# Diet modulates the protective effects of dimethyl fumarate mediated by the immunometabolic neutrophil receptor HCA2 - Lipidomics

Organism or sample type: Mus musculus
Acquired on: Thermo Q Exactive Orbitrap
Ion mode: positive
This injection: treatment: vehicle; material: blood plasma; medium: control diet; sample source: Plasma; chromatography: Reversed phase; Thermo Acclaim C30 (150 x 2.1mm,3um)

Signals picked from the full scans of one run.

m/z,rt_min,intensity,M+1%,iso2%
795.967,1.20,1.2e7,-,-
729.926,1.20,1.2e7,139,-
522.315,1.20,9.9e6,-,-
707.915,1.20,9.1e6,126,-
824.477,1.20,9.0e6,-,-
1238.720,1.20,8.7e6,-,-
914.545,1.20,8.5e6,130,-
1062.617,1.20,8.3e6,-,-
1194.694,1.20,8.2e6,94,-
1150.668,1.20,7.9e6,65,-
936.557,1.20,7.8e6,107,-
1106.642,1.20,7.5e6,-,-
818.482,1.20,7.1e6,-,-
912.529,1.20,6.9e6,-,-
1282.745,1.20,5.8e6,-,-
956.555,1.20,5.6e6,-,-
721.415,1.20,4.9e6,-,-
1326.773,1.20,3.6e6,-,-
872.998,1.23,1.2e7,-,-
727.395,1.23,1.1e7,-,-
858.971,1.23,1.1e7,-,-
1639.907,1.23,9.9e6,69,-
630.854,1.23,8.8e6,-,-
558.992,1.23,8.8e6,-,-
529.308,1.23,8.5e6,111,-
895.009,1.23,8.3e6,76,-
736.426,1.23,6.1e6,-,-
562.339,1.23,5.9e6,-,-
732.406,1.23,5.2e6,-,-
775.458,1.23,3.8e6,-,-
593.668,1.23,3.7e6,-,-
963.525,1.26,1.2e7,75,-
993.525,1.26,1.2e7,-,-
437.231,1.26,1.2e7,-,-
1595.881,1.26,1.2e7,75,-
1611.855,1.26,1.2e7,84,-
1111.598,1.26,1.1e7,-,-
525.283,1.26,1.0e7,-,-
1021.509,1.26,9.9e6,-,-
629.308,1.26,9.5e6,-,-
1015.538,1.26,9.3e6,-,-
1655.879,1.26,9.2e6,-,-
569.309,1.26,8.7e6,-,-
608.842,1.26,8.0e6,74,-
850.983,1.26,7.9e6,143,-
876.979,1.26,7.8e6,-,-
1000.581,1.26,7.5e6,-,-
657.360,1.26,6.5e6,-,-
608.009,1.26,6.1e6,-,-
549.308,1.26,5.4e6,96,-
616.829,1.26,5.2e6,75,-
925.010,1.26,3.1e6,-,-
836.958,1.31,1.2e7,67,-
1155.624,1.31,1.2e7,65,-
713.328,1.31,1.1e7,-,-
669.303,1.31,1.1e7,-,-
585.283,1.31,1.0e7,-,-
613.334,1.31,9.6e6,-,-
1083.544,1.31,9.4e6,-,-
653.330,1.31,9.0e6,-,-
671.319,1.31,9.0e6,-,-
761.386,1.31,8.9e6,-,-
673.333,1.31,8.8e6,-,-
1127.572,1.31,8.8e6,-,-
717.360,1.31,8.7e6,-,-
961.509,1.31,8.7e6,-,-
1067.572,1.31,8.4e6,-,-
611.821,1.31,8.1e6,-,-
593.334,1.31,7.1e6,-,-
902.997,1.31,6.5e6,123,-
880.985,1.31,6.3e6,107,-
541.257,1.31,5.3e6,-,-
913.530,1.31,4.5e6,-,-
497.231,1.31,4.4e6,-,-
784.475,1.31,4.2e6,-,-
1044.607,1.31,3.1e6,-,-
696.428,1.31,2.9e6,-,-
682.868,1.35,1.2e7,76,-
859.472,1.35,9.0e6,56,-
563.983,1.35,8.1e6,-,-
749.908,1.35,6.4e6,-,-
730.933,1.35,3.8e6,-,-
1370.800,1.35,3.6e6,-,-
652.404,1.35,3.4e6,-,-
780.453,1.39,1.0e7,-,-
717.934,1.39,5.9e6,-,-
692.400,1.39,5.3e6,-,-
1018.595,1.39,3.7e6,-,-
293.096,1.49,6.5e6,-,-
443.237,1.55,8.2e6,24,-
842.534,1.55,3.5e6,74,-
369.261,1.55,3.0e6,-,-
864.547,1.55,2.8e6,-,-
909.075,1.55,2.2e6,66,-
821.023,1.55,1.9e6,-,-
864.040,1.55,9.6e5,-,-
732.468,1.55,7.5e5,-,-
844.042,1.55,7.5e5,-,-
786.489,1.55,6.4e5,-,-
512.332,1.59,3.4e6,27,-
302.148,1.59,1.8e6,-,-
799.010,1.59,1.8e6,28,-
289.105,1.59,1.2e6,-,-
295.225,1.59,1.1e6,-,-
389.154,1.59,9.8e5,-,-
888.068,1.59,9.4e5,-,-
612.395,1.59,8.5e5,-,-
534.314,1.59,8.0e5,-,-
641.748,1.59,7.2e5,-,-
552.325,1.59,6.9e5,-,-
908.065,1.59,5.9e5,-,-
755.484,1.59,5.9e5,-,-
855.034,1.59,4.8e5,-,-
349.015,1.59,2.8e5,-,-
353.227,1.64,2.8e6,24,-
369.201,1.64,1.0e6,-,-
771.481,1.64,7.0e5,53,-
845.519,1.64,5.8e5,-,-
478.194,1.64,4.7e5,-,-
316.163,1.68,1.0e6,-,-
793.495,1.68,6.4e5,-,-
802.167,1.68,6.1e5,-,-
772.484,1.68,6.1e5,-,-
934.914,1.68,4.8e5,-,-
642.083,1.68,3.7e5,-,-
483.289,1.68,3.1e5,-,-
877.555,1.73,1.4e6,82,-
900.069,1.73,1.1e6,-,-
922.081,1.73,1.0e6,-,-
769.444,1.73,7.5e5,-,-
514.350,1.73,7.0e5,-,-
461.203,1.73,5.5e5,-,-
816.009,1.73,5.0e5,-,-
708.449,1.73,4.7e5,-,-
538.346,1.73,4.2e5,-,-
693.774,1.73,4.0e5,-,-
966.106,1.73,3.8e5,-,-
838.523,1.73,3.6e5,-,-
347.014,1.73,3.3e5,-,-
584.330,1.73,3.1e5,-,-
964.600,1.73,2.9e5,-,-
405.237,1.73,2.7e5,-,-
586.399,1.73,2.4e5,-,-
409.253,1.77,8.1e6,20,-
425.227,1.77,5.6e6,18,-
833.529,1.77,1.4e6,78,-
445.230,1.77,8.8e5,-,-
636.161,1.77,7.8e5,37,-
812.017,1.77,7.6e5,-,-
845.858,1.77,6.0e5,-,-
351.250,1.77,5.7e5,-,-
411.269,1.77,5.6e5,-,-
944.094,1.77,5.2e5,-,-
447.226,1.77,3.8e5,-,-
877.047,1.77,3.6e5,-,-
583.251,1.77,3.1e5,-,-
778.004,1.77,3.1e5,-,-
753.471,1.82,1.9e6,-,-
635.154,1.82,6.0e5,-,-
536.331,1.82,4.8e5,-,-
450.287,1.82,4.8e5,-,-
801.833,1.82,3.6e5,-,-
921.580,1.86,7.6e5,-,-
540.361,1.86,6.7e5,-,-
355.260,1.86,5.9e5,-,-
394.292,1.86,4.2e5,-,-
704.040,1.86,3.8e5,-,-
861.876,1.86,2.8e5,-,-
606.057,1.86,2.7e5,-,-
665.095,1.89,1.7e6,-,-
370.292,1.89,1.5e6,-,-
856.043,1.89,1.5e6,-,-
789.501,1.89,8.2e5,87,-
591.718,1.89,8.1e5,-,-
945.605,1.89,7.4e5,-,-
635.073,1.89,7.4e5,-,-
664.422,1.89,7.3e5,85,-
723.796,1.89,6.7e5,-,-
861.541,1.89,6.4e5,-,-
679.099,1.89,6.3e5,182,-
839.029,1.89,6.3e5,82,-
649.748,1.89,6.2e5,105,-
817.016,1.89,6.0e5,-,-
337.232,1.89,5.7e5,-,-
620.398,1.89,5.2e5,-,-
772.991,1.89,4.7e5,61,-
592.387,1.89,4.3e5,-,-
987.617,1.89,3.6e5,-,-
905.900,1.89,2.8e5,90,-
655.271,1.89,2.6e5,-,-
653.455,1.89,2.5e5,-,-
936.559,1.89,2.4e5,-,-
335.216,1.94,3.8e6,18,-
351.190,1.94,1.6e6,20,-
413.284,1.94,1.6e6,24,-
415.201,1.94,4.7e5,-,-
817.177,1.94,3.7e5,143,-
429.257,1.94,3.7e5,-,-
318.237,1.94,2.5e5,-,-
439.274,1.98,6.5e6,26,-
795.003,1.98,6.6e5,80,-
605.722,1.98,3.7e5,-,-
891.226,1.98,3.6e5,140,-
883.055,1.98,3.3e5,-,-
862.045,1.98,2.9e5,-,-
396.307,2.02,6.3e5,-,-
724.973,2.02,4.3e5,-,-
750.977,2.02,3.7e5,-,-
757.806,2.02,3.0e5,-,-
724.469,2.04,1.0e6,-,-
492.304,2.07,1.4e6,28,-
846.863,2.07,3.6e5,-,-
933.577,2.07,3.5e5,-,-
739.141,2.07,3.5e5,-,-
628.732,2.07,3.2e5,-,-
682.059,2.07,2.6e5,-,-
514.288,2.07,2.6e5,-,-
323.999,2.07,2.5e5,-,-
889.555,2.11,6.3e5,-,-
753.146,2.11,4.5e5,-,-
848.277,2.11,3.6e5,-,-
862.007,2.11,3.5e5,-,-
577.378,2.11,3.1e5,-,-
803.508,2.11,2.6e5,-,-
1028.627,2.11,2.4e5,-,-
566.320,2.15,3.0e6,-,-
936.078,2.15,7.6e5,-,-
892.301,2.15,6.7e5,-,-
911.568,2.15,5.4e5,-,-
869.044,2.15,3.6e5,-,-
672.425,2.15,3.4e5,-,-
564.302,2.19,4.3e6,29,-
455.269,2.19,4.0e6,31,-
372.308,2.19,1.6e6,-,-
394.328,2.19,1.2e6,23,-
945.102,2.19,1.2e6,-,-
505.229,2.19,1.2e6,-,-
580.275,2.19,1.1e6,-,-
592.053,2.19,9.7e5,-,-
694.446,2.19,9.6e5,137,-
867.542,2.19,9.5e5,78,-
883.547,2.19,9.5e5,-,-
524.310,2.19,6.6e5,-,-
925.572,2.19,6.2e5,-,-
454.170,2.19,5.4e5,-,-
643.407,2.19,5.3e5,-,-
868.869,2.19,4.7e5,-,-
389.970,2.19,4.0e5,-,-
901.076,2.24,3.0e6,79,-
922.588,2.24,2.4e6,97,-
650.420,2.24,1.8e6,100,-
635.745,2.24,1.8e6,100,-
665.430,2.24,1.4e6,71,-
556.276,2.24,1.3e6,-,-
606.728,2.24,1.1e6,77,-
846.030,2.24,1.0e6,-,-
934.581,2.24,9.4e5,-,-
967.116,2.24,9.4e5,-,-
823.516,2.24,9.2e5,57,-
903.054,2.24,9.0e5,104,-
859.029,2.24,7.9e5,-,-
722.954,2.24,7.3e5,-,-
821.760,2.24,6.0e5,-,-
1094.667,2.24,5.2e5,-,-
814.534,2.24,5.0e5,-,-
859.786,2.24,4.9e5,-,-
880.791,2.24,4.8e5,-,-
779.489,2.24,4.7e5,-,-
886.554,2.24,3.2e5,-,-
739.492,2.28,5.8e6,44,-
540.302,2.28,5.5e6,25,-
878.562,2.28,4.1e6,94,-
834.536,2.28,3.9e6,97,-
812.524,2.28,3.5e6,79,-
857.553,2.28,2.3e6,-,-
768.496,2.28,1.9e6,76,-
621.070,2.28,1.6e6,98,-
755.467,2.28,1.4e6,-,-
875.543,2.28,1.3e6,-,-
889.885,2.28,1.3e6,33,-
734.213,2.28,1.1e6,-,-
827.497,2.28,1.1e6,-,-
858.056,2.28,1.0e6,-,-
746.986,2.28,8.3e5,-,-
500.310,2.28,8.3e5,-,-
724.131,2.28,7.5e5,-,-
882.049,2.28,6.1e5,-,-
968.592,2.28,5.5e5,-,-
826.261,2.28,4.9e5,-,-
831.852,2.28,4.9e5,-,-
767.990,2.28,4.7e5,-,-
855.031,2.28,4.6e5,-,-
826.013,2.28,4.5e5,-,-
804.003,2.28,3.6e5,-,-
490.287,2.33,2.8e6,-,-
791.012,2.33,1.8e6,-,-
859.282,2.33,1.4e6,-,-
831.517,2.33,1.3e6,-,-
841.531,2.33,9.7e5,-,-
767.231,2.33,9.7e5,-,-
621.299,2.33,9.6e5,-,-
816.843,2.33,7.8e5,-,-
948.588,2.33,7.8e5,-,-
606.293,2.38,5.4e6,-,-
516.304,2.38,3.9e6,-,-
531.245,2.38,3.4e6,-,-
1133.650,2.43,7.0e6,-,-
550.327,2.43,6.6e6,57,-
870.548,2.43,3.1e6,-,-
854.866,2.43,3.0e6,-,-
928.913,2.43,1.6e6,-,-
744.718,2.43,1.3e6,-,-
1013.653,2.47,1.0e7,57,-
1037.652,2.47,9.2e6,46,-
512.332,2.47,6.5e6,-,-
898.558,2.52,3.5e6,111,-
854.532,2.57,4.4e6,-,-
884.217,2.57,4.3e6,-,-
1605.982,2.61,6.6e6,42,-
913.234,2.61,4.2e6,152,-
868.550,2.61,3.3e6,-,-
936.329,2.61,3.2e6,-,-
502.289,2.67,6.2e6,-,-
869.207,2.67,4.3e6,-,-
734.968,2.67,2.8e6,-,-
1580.976,2.72,6.5e6,123,-
571.354,2.72,5.0e6,-,-
800.502,2.72,4.8e6,-,-
1077.621,2.72,4.0e6,-,-
635.745,2.72,2.8e6,-,-
483.245,2.74,1.0e7,-,-
558.291,2.74,6.8e6,-,-
478.290,2.74,6.2e6,-,-
879.064,2.74,5.7e6,-,-
901.076,2.74,3.9e6,-,-
810.504,2.74,3.5e6,-,-
606.728,2.74,2.1e6,-,-
745.470,2.79,7.1e6,-,-
822.263,2.79,4.8e6,-,-
747.477,2.79,3.5e6,-,-
833.270,2.79,3.4e6,-,-
508.335,2.83,9.6e6,-,-
856.546,2.83,9.6e6,61,-
767.485,2.83,9.5e6,-,-
812.521,2.83,7.2e6,75,-
790.510,2.83,7.1e6,62,-
734.463,2.83,7.0e6,-,-
789.245,2.83,6.4e6,-,-
834.536,2.83,6.3e6,91,-
800.251,2.83,6.2e6,-,-
778.238,2.83,5.4e6,-,-
700.942,2.83,5.1e6,77,-
822.514,2.83,3.9e6,-,-
788.993,2.83,3.3e6,-,-
801.004,2.83,3.2e6,-,-
800.753,2.83,2.8e6,-,-
844.527,2.83,2.7e6,-,-
919.905,2.83,1.9e6,-,-
1037.645,2.88,1.1e7,-,-
717.792,2.88,8.0e6,105,-
745.218,2.88,7.9e6,-,-
756.225,2.88,6.8e6,96,-
767.232,2.88,5.9e6,73,-
972.605,2.88,5.6e6,156,-
732.467,2.88,5.4e6,93,-
712.451,2.88,4.9e6,-,-
1023.644,2.88,4.9e6,100,-
1016.966,2.88,4.7e6,-,-
905.567,2.88,4.1e6,-,-
1045.657,2.88,4.1e6,135,-
1017.299,2.88,3.8e6,-,-
949.593,2.88,3.5e6,-,-
1067.677,2.88,3.3e6,116,-
876.549,2.88,3.1e6,-,-
934.583,2.88,3.1e6,-,-
963.930,2.88,2.6e6,-,-
903.560,2.88,1.8e6,-,-
1042.683,2.92,1.1e7,-,-
928.580,2.92,1.1e7,152,-
979.621,2.92,9.3e6,104,-
943.254,2.92,8.7e6,181,-
703.117,2.92,7.8e6,100,-
1001.632,2.92,7.5e6,78,-
400.339,2.92,6.9e6,-,-
987.616,2.92,6.6e6,-,-
778.488,2.92,5.9e6,-,-
722.955,2.92,5.8e6,-,-
534.291,2.92,4.9e6,-,-
712.702,2.92,4.8e6,-,-
690.437,2.92,4.2e6,-,-
890.891,2.92,3.8e6,-,-
679.180,2.92,3.6e6,-,-
826.995,2.92,3.5e6,-,-
747.143,2.92,3.2e6,-,-
615.066,2.97,1.2e7,90,-
957.929,2.97,1.0e7,120,-
885.557,2.97,9.6e6,113,-
914.907,2.97,9.4e6,94,-
701.193,2.97,7.5e6,-,-
755.974,2.97,5.9e6,120,-
